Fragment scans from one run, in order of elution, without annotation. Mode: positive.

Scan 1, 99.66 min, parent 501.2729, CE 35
270.2980 262
277.1276 382
296.1639 347
321.1180 445
334.3431 430
372.4412 999
407.4317 599
415.9132 268
417.7856 375
438.6691 311
444.4687 245
451.1677 243
459.3567 616
470.5000 347
472.0430 657
475.4261 246
484.3260 910
484.9713 613

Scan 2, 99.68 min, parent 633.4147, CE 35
244.2198 134
295.0066 118
311.1215 169
345.1044 206
425.3073 196
446.3029 121
491.0886 216
503.4140 130
519.3661 268
557.8563 126
559.1580 146
569.2119 121
573.6494 140
575.4587 128
589.3552 225
596.6646 169
597.6848 138
615.5941 999

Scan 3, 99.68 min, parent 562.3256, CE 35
191.0759 29
234.8876 82
236.0421 28
264.9692 124
265.9456 100
308.9986 84
310.0996 125
321.0122 27
350.7092 28
353.0753 43
353.8781 46
365.1052 999
366.1951 694
395.1810 31
526.9871 370
527.9244 338
544.4446 29
545.5174 88

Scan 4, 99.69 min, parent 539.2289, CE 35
270.3076 130
303.3765 149
325.3549 126
351.4254 121
365.3882 158
410.4423 115
413.3080 138
426.2863 153
433.4041 135
439.3138 207
463.4078 157
477.1145 122
479.3350 307
485.3019 166
495.4640 176
508.3821 167
521.5366 999
522.6414 356

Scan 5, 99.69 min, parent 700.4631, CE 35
451.3495 291
486.5797 56
491.2794 999
492.4324 67
503.3510 303
504.5132 624
587.6371 31
594.4755 34
609.2038 83
612.4016 38
641.6484 55
643.6524 68
647.7004 85
648.4222 407
655.6332 59
659.4280 90
666.0989 221
682.8995 114

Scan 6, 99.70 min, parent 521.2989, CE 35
236.0103 41
266.1523 42
266.9675 50
267.9891 97
311.0914 43
312.1531 66
321.0358 391
322.1397 693
323.1055 396
324.1538 368
355.8625 121
461.4647 36
463.3778 50
483.3752 31
484.7430 76
485.7668 999
503.1552 142
503.9410 90

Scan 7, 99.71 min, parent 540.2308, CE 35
210.0178 247
302.3498 314
307.2635 337
365.3341 383
367.3699 542
371.1469 657
383.3717 278
407.4504 289
411.1763 391
425.5018 253
439.2242 255
451.2929 424
479.0008 289
495.4233 532
497.4464 439
511.7308 333
521.2739 999
522.4484 596

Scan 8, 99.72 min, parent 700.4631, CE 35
429.2744 37
451.3026 357
486.1276 42
491.3062 999
492.1946 104
503.3473 233
504.4114 869
539.3215 33
566.9576 33
599.6864 29
609.2872 103
641.4633 73
648.4055 582
665.6819 97
666.4650 37
673.6570 31
682.6904 49
683.6679 30

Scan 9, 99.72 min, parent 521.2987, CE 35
234.1476 33
235.0026 38
266.9390 114
267.9448 93
310.1093 37
311.0956 57
312.0062 44
321.0272 388
322.0280 632
323.0250 508
324.1946 353
354.9619 64
355.8170 50
463.3342 32
484.4101 77
485.7825 999
502.6501 51
503.5496 224

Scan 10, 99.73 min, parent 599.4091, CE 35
209.1765 139
322.2014 145
337.2918 188
377.3717 242
381.3068 524
392.2414 200
411.2789 338
423.3699 227
441.1412 193
458.3409 183
461.4028 157
541.4136 161
543.5844 300
558.5598 152
559.4327 160
573.4890 149
583.5363 999
584.3289 332

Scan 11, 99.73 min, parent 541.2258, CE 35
254.9302 72
270.2600 108
270.8679 103
288.3091 88
295.2036 70
325.2770 126
326.3701 100
371.3917 69
379.4527 74
382.7275 153
407.4507 105
449.3170 94
455.2469 129
481.1279 110
508.9926 199
521.9191 83
522.5506 534
523.4432 999

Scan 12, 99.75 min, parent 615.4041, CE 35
261.0868 68
277.0484 52
299.2933 64
349.3571 42
350.1752 41
364.4108 37
389.4044 37
430.2603 34
431.4736 127
445.2336 73
447.4233 43
448.3280 36
498.7776 45
541.5169 53
557.5198 50
558.9333 170
559.6040 503
599.3345 999

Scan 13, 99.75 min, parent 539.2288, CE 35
220.1313 105
271.2769 69
288.2902 197
301.1911 113
314.3215 69
327.3516 68
369.1422 149
407.4009 89
433.3642 87
465.7929 81
467.4174 104
477.3998 175
481.2647 135
495.3903 103
505.0551 90
506.0745 86
522.8797 999
523.5599 507

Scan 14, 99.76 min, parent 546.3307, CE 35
189.2225 215
252.2331 291
253.3072 195
279.1436 362
291.0182 172
335.8375 203
373.3575 140
389.1505 342
393.2704 183
397.4310 246
400.3649 246
434.0496 328
487.7097 743
490.6512 491
499.5298 359
506.0519 458
514.3290 401
527.8735 999

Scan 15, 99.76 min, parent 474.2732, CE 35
169.1108 31
189.0771 31
200.8959 63
257.3207 25
275.0352 26
277.0500 999
309.0177 52
358.0862 33
365.0850 71
366.7648 393
371.9905 36
395.4238 33
422.9936 28
424.8615 26
438.4463 233
439.0964 237
442.9093 53
456.4809 376

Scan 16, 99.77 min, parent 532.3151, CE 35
189.0863 100
190.0701 58
191.0590 74
222.0565 36
232.9992 161
234.0453 105
235.0457 44
264.2228 36
265.1011 166
266.1009 182
309.1644 51
310.1473 131
321.0809 999
322.1534 899
353.2473 35
353.9417 36
483.1135 105
483.9594 191

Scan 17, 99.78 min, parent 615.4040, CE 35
311.2949 33
378.2086 37
379.4598 40
390.2444 56
413.2205 42
429.3539 45
430.4312 47
431.2372 106
475.2355 38
523.3329 40
541.4307 83
557.4140 40
558.6854 61
559.5181 346
573.4742 52
575.6030 34
581.6187 38
599.4230 999

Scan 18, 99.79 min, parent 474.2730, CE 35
147.1265 32
189.0711 34
197.0797 15
207.2127 16
227.1521 15
277.0915 999
282.0699 29
334.9533 24
366.6589 350
368.0771 15
406.2419 23
411.3196 17
414.1309 20
416.8893 25
429.0971 28
439.2249 81
456.4411 436
457.1133 230

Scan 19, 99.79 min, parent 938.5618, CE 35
355.1158 87
395.4069 110
417.0603 999
418.0697 171
431.0772 167
488.3600 144
686.5859 183
703.5176 283
721.8340 153
724.5698 170
739.4250 177
766.9586 146
784.4686 98
800.8378 114
878.5698 195
892.3002 129
903.4863 569
920.7243 123

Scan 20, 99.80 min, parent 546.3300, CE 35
243.0220 179
251.1570 228
283.1805 322
287.8703 178
296.1027 999
311.3209 168
321.3130 283
373.2602 213
420.3938 165
454.0507 321
462.9989 444
470.5084 280
487.4424 366
488.3810 174
509.5569 389
515.4869 213
527.1609 296
528.4585 321

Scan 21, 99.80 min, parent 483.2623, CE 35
237.2055 142
253.1359 133
263.1690 287
265.0139 346
300.2916 195
320.7156 173
321.3716 341
331.8303 164
351.3501 209
357.3622 168
365.2842 196
381.4217 181
425.4171 205
441.9594 506
447.1876 258
465.2108 999
466.2033 246
467.2448 142

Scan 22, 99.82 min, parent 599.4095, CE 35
233.1064 83
247.1863 91
249.1449 83
273.1807 66
289.3160 69
365.3538 98
377.3251 246
413.3586 72
417.2563 155
431.3518 215
459.3278 101
499.3577 84
523.4759 103
540.7922 102
541.5682 277
557.4142 124
563.3238 201
581.3436 999

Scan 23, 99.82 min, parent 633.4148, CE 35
281.0028 156
377.8211 315
396.1979 153
413.2499 90
446.1432 115
448.8093 138
460.9269 286
462.0352 103
493.4988 159
506.0833 162
534.4520 122
574.3121 92
576.6505 89
588.4039 181
614.3098 188
616.3434 999
617.1567 248
633.4221 174

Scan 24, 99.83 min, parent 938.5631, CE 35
345.3450 330
412.2161 199
417.2150 999
418.2477 399
431.1459 519
432.3083 360
435.2597 297
436.2553 211
447.5098 260
685.0762 273
703.1252 186
708.2656 234
806.4487 296
827.2050 323
864.6968 450
879.7723 301
902.8969 308
903.6516 230

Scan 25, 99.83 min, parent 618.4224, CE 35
189.0756 177
238.1436 189
239.1435 162
262.0539 118
370.7209 284
432.7612 144
454.7070 140
487.2089 301
504.4532 211
513.6834 131
517.2237 246
541.8371 167
558.6614 168
559.3134 253
560.3640 778
582.6015 389
599.7936 444
600.5711 999

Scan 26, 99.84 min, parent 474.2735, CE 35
189.2046 64
265.2617 67
271.0884 682
277.0789 999
278.1342 953
309.1393 81
367.2294 322
368.0009 619
387.1592 188
392.6712 64
401.3023 122
419.3328 113
429.3241 71
439.1309 278
440.0199 466
457.0783 783
457.8654 553
458.9650 82

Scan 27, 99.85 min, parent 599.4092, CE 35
209.2003 73
233.0806 71
299.2871 54
365.3101 100
375.3377 63
377.3622 214
383.4401 64
391.3341 57
413.3477 65
417.3691 106
431.3802 183
459.5042 62
499.5253 62
523.4310 60
541.3909 225
557.3219 70
563.3489 212
581.4026 999

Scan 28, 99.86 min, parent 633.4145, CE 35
235.0761 63
356.3011 57
378.4572 199
409.8643 44
415.1537 74
459.1943 47
468.3755 74
538.3149 56
542.4925 61
545.3419 104
552.3911 49
556.6808 54
572.0568 56
574.1422 92
575.8094 68
576.6454 69
616.5165 999
617.4271 73

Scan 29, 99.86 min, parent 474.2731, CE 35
189.2051 94
191.0417 55
251.1237 35
271.1185 531
277.0112 813
278.1114 999
299.1462 51
313.2735 35
375.1478 35
387.3986 105
401.3191 52
417.3890 38
419.3378 49
439.0380 125
439.9563 527
456.9676 286
457.7801 915
459.2904 101

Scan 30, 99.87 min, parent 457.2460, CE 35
153.0474 408
191.8869 298
205.1081 440
275.3102 299
297.2480 368
303.1994 352
307.3264 292
316.3289 281
325.2274 799
339.2616 291
369.3074 586
383.3222 391
385.1761 628
399.2970 650
415.2146 382
423.3170 291
425.2395 567
439.2218 999

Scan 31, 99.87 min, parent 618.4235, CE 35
293.2683 99
295.2530 114
337.2497 159
364.2641 147
396.6663 116
397.3054 133
433.5124 121
444.4637 99
515.3689 117
516.2935 118
518.6168 96
530.6732 94
544.3289 107
558.6168 166
560.3537 318
575.8195 111
588.3239 106
600.4901 999

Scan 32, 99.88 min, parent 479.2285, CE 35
211.1978 73
223.2238 73
279.9586 154
293.0952 125
297.2228 89
305.3765 85
307.2469 146
353.3821 108
377.1668 182
389.2902 668
396.1278 109
405.2973 86
419.2407 198
421.3314 200
432.8982 140
435.3802 147
443.2809 295
461.3232 999

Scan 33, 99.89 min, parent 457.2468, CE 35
134.9381 447
161.1493 371
189.0884 679
191.1324 702
211.2412 359
253.1284 703
269.1459 362
274.9015 350
329.2824 395
331.2982 356
345.2535 383
387.2669 522
393.0943 328
399.3670 579
400.4934 592
401.4206 780
412.7828 298
439.3820 999

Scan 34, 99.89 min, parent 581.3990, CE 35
283.2501 76
311.3549 103
396.2042 127
413.3012 185
414.4234 286
462.1044 70
480.8388 110
482.4320 168
505.2818 84
506.4665 92
522.1234 80
523.3162 107
524.4496 128
539.5851 75
540.4255 89
546.5080 67
563.6130 469
564.4351 999

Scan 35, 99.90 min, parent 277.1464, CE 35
145.0898 30
146.9382 34
188.9441 999
235.2049 11
248.1532 16

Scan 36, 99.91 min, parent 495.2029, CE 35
221.0515 220
321.2768 280
343.4009 207
351.4313 230
369.4484 283
376.3051 316
380.9144 269
395.1242 210
405.1741 397
407.2981 415
409.4183 274
421.3831 451
433.1506 315
436.3849 330
437.3938 426
451.3636 474
476.4175 999
477.3594 714

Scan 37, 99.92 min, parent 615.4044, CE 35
220.8496 65
233.2935 38
261.0244 42
262.1075 110
274.1620 39
364.3312 60
365.2788 81
378.3998 50
430.0859 151
430.7285 38
446.3435 43
456.2567 43
540.5279 53
556.4483 59
557.2167 52
558.4025 999
574.4022 53
598.3768 879

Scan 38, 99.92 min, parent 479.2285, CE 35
248.0226 132
259.1112 96
278.0520 238
298.1518 139
321.0970 197
333.1576 201
351.3691 141
361.3344 124
377.1279 186
389.2382 999
390.4575 247
391.4542 205
419.2362 372
433.5022 333
435.2946 125
460.2852 360
461.4643 880
463.3712 246

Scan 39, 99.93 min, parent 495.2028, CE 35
183.0014 165
200.1550 151
235.2618 211
270.2108 160
287.1279 139
327.1080 208
353.3457 151
391.3360 162
392.2010 215
421.2888 205
433.4346 144
435.2659 276
437.4916 277
439.3357 345
446.5037 273
459.3191 155
476.6926 977
477.4329 999

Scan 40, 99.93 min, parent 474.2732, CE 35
189.0725 83
271.1497 50
272.1518 91
277.0291 999
278.0420 390
279.0845 549
311.0140 44
366.2456 137
367.0039 101
368.0853 155
368.8824 448
418.2920 52
439.2502 23
440.1386 36
440.7580 521
457.9699 354
458.7104 563
459.3866 27

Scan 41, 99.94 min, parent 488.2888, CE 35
146.9543 18
160.9632 11
189.0023 307
276.9941 999
309.0167 36
366.8476 47
406.0555 14
438.8562 65
456.7927 12

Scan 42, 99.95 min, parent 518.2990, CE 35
189.0204 25
191.1077 11
233.0569 46
265.0151 105
309.1515 70
321.0431 999
350.9376 19
352.2853 16
352.9590 46
410.6745 26
482.1957 137
482.9916 423
499.8876 16
500.7892 82

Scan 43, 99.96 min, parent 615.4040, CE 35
221.2448 29
247.2292 37
261.2543 55
285.1388 36
287.2474 25
299.1955 41
311.1921 26
351.1611 30
363.2006 39
377.3051 46
389.2841 53
429.3187 180
445.4319 33
447.4346 27
539.4444 41
557.3871 151
579.3893 37
597.4290 999

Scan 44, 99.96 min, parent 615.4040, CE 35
221.2036 47
249.2493 43
261.2617 56
274.2235 56
288.2960 60
364.3047 63
390.2627 44
429.3998 119
430.3455 154
444.3703 49
446.4376 50
498.3755 41
540.3995 36
556.3227 38
557.8034 148
558.5096 628
574.4346 52
598.4332 999

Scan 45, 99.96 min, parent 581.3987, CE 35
209.1029 53
247.1917 84
269.2255 65
299.1520 90
311.1767 103
335.1275 70
357.2661 55
373.0997 63
395.3267 71
413.2934 344
479.3423 53
481.3113 144
505.3842 132
521.5043 65
523.4353 161
539.5338 120
545.5051 56
563.3893 999

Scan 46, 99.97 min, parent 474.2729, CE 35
189.0416 62
190.1579 45
191.0837 38
193.1144 32
270.9491 97
272.1469 80
277.0063 999
278.2726 417
279.0391 536
311.1682 44
366.8384 161
368.1007 284
368.9621 352
429.3947 26
439.7067 52
440.8820 432
455.4824 25
457.7622 175

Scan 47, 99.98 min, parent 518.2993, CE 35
189.0643 15
191.0740 14
232.9209 44
265.0077 95
276.9987 14
309.1479 63
321.0256 999
350.7452 12
352.9681 42
481.8214 34
482.7609 487
499.2408 10
500.7551 86

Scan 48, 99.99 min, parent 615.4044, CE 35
221.1602 30
247.1815 32
261.2013 55
285.3199 32
287.2859 26
299.2678 37
363.3299 25
371.3212 27
377.2098 37
389.2703 41
391.3710 25
429.3411 172
445.3947 36
497.4002 26
539.4394 37
557.4709 181
579.3171 42
597.3861 999

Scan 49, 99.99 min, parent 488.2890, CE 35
146.9228 16
189.0040 288
276.9880 999
309.1291 50
366.3465 14
366.9919 18
438.8502 70
456.7237 11

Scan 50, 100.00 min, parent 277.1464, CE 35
145.0114 28
147.0364 24
189.1199 999
259.2076 13

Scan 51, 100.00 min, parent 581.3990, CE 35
223.1966 57
269.1823 64
285.1614 67
299.2513 73
307.2928 63
311.1542 87
313.2319 58
363.1682 67
395.4214 94
413.3763 236
463.3564 73
481.4347 141
505.3812 113
507.4603 64
523.4767 153
539.3259 93
545.4269 64
563.3573 999

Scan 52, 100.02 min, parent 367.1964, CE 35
147.0700 45
152.9231 55
168.9387 62
175.1057 47
205.0876 152
216.1419 59
235.0862 132
240.7914 56
249.0670 43
255.2922 205
283.1253 136
307.0683 65
309.2040 197
325.1221 57
339.0950 107
349.2775 999
350.0079 114
352.3877 54

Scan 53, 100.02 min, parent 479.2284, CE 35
231.1604 145
272.1423 125
316.6689 201
317.3869 204
340.3392 145
348.2717 132
389.2881 925
390.1577 307
391.1064 325
417.3716 154
419.6961 164
421.4685 356
422.3474 187
424.4166 219
433.3649 219
436.3076 129
461.4601 524
462.4147 999

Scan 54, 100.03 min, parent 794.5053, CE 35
307.2275 113
481.2501 108
505.4036 273
515.6690 71
517.4642 232
589.6058 111
597.3876 999
615.1835 278
621.3452 84
632.2889 79
694.6126 71
740.9467 114
741.6249 72
745.4434 110
759.1263 479
759.7689 220
775.5496 133
776.4138 236

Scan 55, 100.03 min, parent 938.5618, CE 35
333.2782 356
418.2153 999
433.1949 259
465.1528 280
475.5117 295
525.6479 208
569.0088 334
576.5278 282
585.5135 709
645.2009 606
686.8222 216
700.4058 248
788.3121 281
805.4821 292
881.6441 363
894.0617 260
904.0986 676
904.7766 304

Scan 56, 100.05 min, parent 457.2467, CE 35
188.1114 225
216.8987 162
252.0999 328
270.8987 162
298.1328 266
317.2607 260
318.3947 142
339.1456 136
371.1345 157
395.3904 303
417.2724 241
421.1184 149
422.1064 366
430.4963 237
439.4427 950
440.4035 999
442.0313 165
443.2686 285

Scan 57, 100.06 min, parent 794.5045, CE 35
307.3535 120
515.2023 62
517.4434 304
521.5500 135
579.4105 89
583.4722 58
597.4167 999
615.3323 107
661.3542 193
693.4890 67
705.3217 86
734.5203 86
739.7371 66
741.6075 227
758.4988 140
759.3267 221
775.7087 151
776.4741 94

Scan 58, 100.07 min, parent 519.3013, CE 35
191.0547 33
232.8899 74
234.0500 36
264.9677 94
266.0574 99
271.0858 92
309.1806 69
310.1972 76
321.0396 876
322.0225 999
351.9654 22
353.9347 88
410.9157 34
411.6746 40
461.2821 23
482.8372 83
483.8557 805
501.4852 250

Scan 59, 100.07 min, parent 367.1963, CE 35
163.0757 68
169.9289 123
177.9724 95
189.1305 55
245.0079 91
254.1906 56
255.0959 67
273.0743 89
279.2776 94
292.7752 65
309.2205 123
323.2723 63
330.3165 86
331.3627 95
339.3499 179
348.2228 111
349.2001 999
352.3605 112

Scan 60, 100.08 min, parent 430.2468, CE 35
207.1475 186
262.0770 143
269.9852 113
274.3433 184
304.2469 203
315.3831 97
341.1852 95
342.2340 999
372.4238 202
384.0837 272
388.1879 123
412.2762 659
413.3590 193
415.2609 146
416.6847 189

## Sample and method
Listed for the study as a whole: Petroselinum crispum, blank sample
Mass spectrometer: LTQ-FT (Thermo Fisher Scientific)
This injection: organism: Petroselinum crispum; treatment: greenhouse grown; cultivar: Paramount; tissue: shoot
Title: LC-MS analysis of parsley
